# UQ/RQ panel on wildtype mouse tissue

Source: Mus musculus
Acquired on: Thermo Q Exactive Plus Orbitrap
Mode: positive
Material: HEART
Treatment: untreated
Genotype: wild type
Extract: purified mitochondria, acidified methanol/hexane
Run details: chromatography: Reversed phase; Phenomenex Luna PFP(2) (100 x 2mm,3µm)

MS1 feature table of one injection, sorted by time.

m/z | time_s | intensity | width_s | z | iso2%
800.633 | 1 | 1.5e4 | 5 | - | -
932.536 | 1 | 1.8e4 | 1 | - | -
878.568 | 2 | 1.8e4 | 4 | - | -
929.565 | 2 | 1.7e4 | 2 | - | -
600.498 | 2 | 1.5e4 | 12 | - | -
874.727 | 2 | 2.0e4 | 1 | - | -
908.649 | 3 | 1.9e4 | 1 | - | -
754.559 | 3 | 1.4e4 | 4 | - | -
862.528 | 3 | 2.3e4 | 3 | - | -
908.639 | 4 | 1.6e4 | 2 | - | -
878.577 | 4 | 2.0e4 | 2 | - | -
742.553 | 5 | 1.7e4 | 1 | - | -
764.607 | 5 | 1.5e4 | 11 | - | -
892.659 | 5 | 1.4e4 | 2 | - | -
872.636 | 5 | 1.4e4 | 8 | - | -
882.487 | 5 | 1.8e4 | 5 | - | -
835.631 | 6 | 2.4e4 | 3 | - | -
908.624 | 6 | 1.5e4 | 2 | - | -
932.516 | 6 | 1.9e4 | 3 | - | -
874.720 | 6 | 1.7e4 | 2 | - | -
874.739 | 6 | 2.5e4 | 9 | - | -
775.607 | 6 | 2.0e4 | 10 | - | -
927.753 | 7 | 2.3e4 | 10 | - | -
843.683 | 7 | 1.5e4 | 3 | - | -
742.546 | 7 | 2.3e4 | 11 | - | -
800.637 | 7 | 1.7e4 | 4 | - | -
749.516 | 8 | 1.8e4 | 2 | - | -
750.538 | 8 | 2.0e4 | 22 | - | -
830.544 | 8 | 1.6e4 | 3 | - | -
908.625 | 8 | 1.4e4 | 4 | - | -
865.579 | 8 | 2.1e4 | 9 | - | -
877.555 | 9 | 2.4e4 | 3 | - | -
843.666 | 9 | 1.5e4 | 6 | - | -
815.549 | 9 | 3.0e4 | 1 | - | -
912.566 | 9 | 3.0e4 | 11 | - | -
844.617 | 10 | 2.4e4 | 2 | - | -
878.570 | 10 | 1.4e4 | 1 | - | -
930.594 | 10 | 1.8e4 | 4 | - | -
749.534 | 11 | 1.5e4 | 4 | - | -
776.555 | 11 | 2.1e4 | 9 | - | -
928.579 | 11 | 3.0e4 | 12 | - | -
870.551 | 11 | 1.9e4 | 17 | - | -
884.521 | 12 | 1.4e4 | 9 | - | -
929.593 | 12 | 1.9e4 | 2 | - | -
877.554 | 12 | 2.3e4 | 8 | - | -
874.720 | 12 | 1.8e4 | 2 | - | -
801.668 | 12 | 1.4e4 | 8 | - | -
844.622 | 12 | 2.2e4 | 4 | - | -
800.638 | 12 | 1.6e4 | 1 | - | -
645.546 | 12 | 1.4e4 | 7 | - | -
776.564 | 12 | 1.7e4 | 1 | - | -
798.593 | 13 | 1.4e4 | 5 | - | -
835.624 | 13 | 2.7e4 | 12 | - | -
862.528 | 13 | 2.3e4 | 18 | - | -
932.531 | 13 | 2.5e4 | 4 | - | -
824.623 | 13 | 1.7e4 | 2 | - | -
797.580 | 13 | 1.5e4 | 13 | - | -
815.549 | 13 | 3.1e4 | 2 | - | -
945.486 | 14 | 1.8e4 | 18 | - | -
913.569 | 14 | 1.7e4 | 19 | - | -
742.551 | 14 | 1.8e4 | 3 | - | -
600.499 | 15 | 1.5e4 | 20 | - | -
874.741 | 15 | 2.2e4 | 7 | - | -
775.613 | 16 | 1.8e4 | 1 | - | -
892.646 | 16 | 1.5e4 | 4 | - | -
800.641 | 16 | 1.9e4 | 2 | - | -
929.562 | 16 | 1.8e4 | 7 | - | -
932.532 | 16 | 1.4e4 | 2 | - | -
776.553 | 16 | 2.1e4 | 8 | - | -
742.543 | 17 | 1.8e4 | 1 | - | -
749.535 | 17 | 2.0e4 | 4 | - | -
842.556 | 17 | 1.8e4 | 7 | - | -
828.530 | 17 | 1.5e4 | 3 | - | -
843.665 | 17 | 1.4e4 | 3 | - | -
932.515 | 17 | 2.0e4 | 2 | - | -
884.524 | 17 | 1.6e4 | 8 | - | -
864.562 | 17 | 3.2e4 | 22 | - | -
927.752 | 17 | 2.5e4 | 7 | - | -
928.608 | 18 | 2.6e4 | 1 | - | -
847.622 | 18 | 1.9e4 | 21 | - | -
872.635 | 18 | 1.6e4 | 15 | - | -
828.519 | 18 | 1.4e4 | 1 | - | -
865.581 | 18 | 2.4e4 | 11 | 1 | -
944.480 | 18 | 2.4e4 | 18 | - | -
928.579 | 19 | 2.7e4 | 3 | - | -
800.631 | 19 | 1.7e4 | 4 | - | -
844.618 | 19 | 2.1e4 | 5 | - | -
912.570 | 19 | 2.4e4 | 2 | - | -
742.552 | 19 | 2.0e4 | 3 | - | -
815.549 | 20 | 3.3e4 | 3 | - | -
749.535 | 20 | 1.7e4 | 7 | - | -
878.575 | 20 | 2.2e4 | 10 | - | -
892.639 | 20 | 1.4e4 | 1 | - | -
764.607 | 20 | 1.4e4 | 7 | - | -
835.627 | 20 | 2.4e4 | 4 | - | -
933.537 | 20 | 2.0e4 | 24 | - | -
847.633 | 20 | 1.6e4 | 2 | - | -
824.614 | 21 | 1.7e4 | 2 | - | -
929.558 | 21 | 1.5e4 | 3 | - | -
877.556 | 21 | 2.3e4 | 14 | - | -
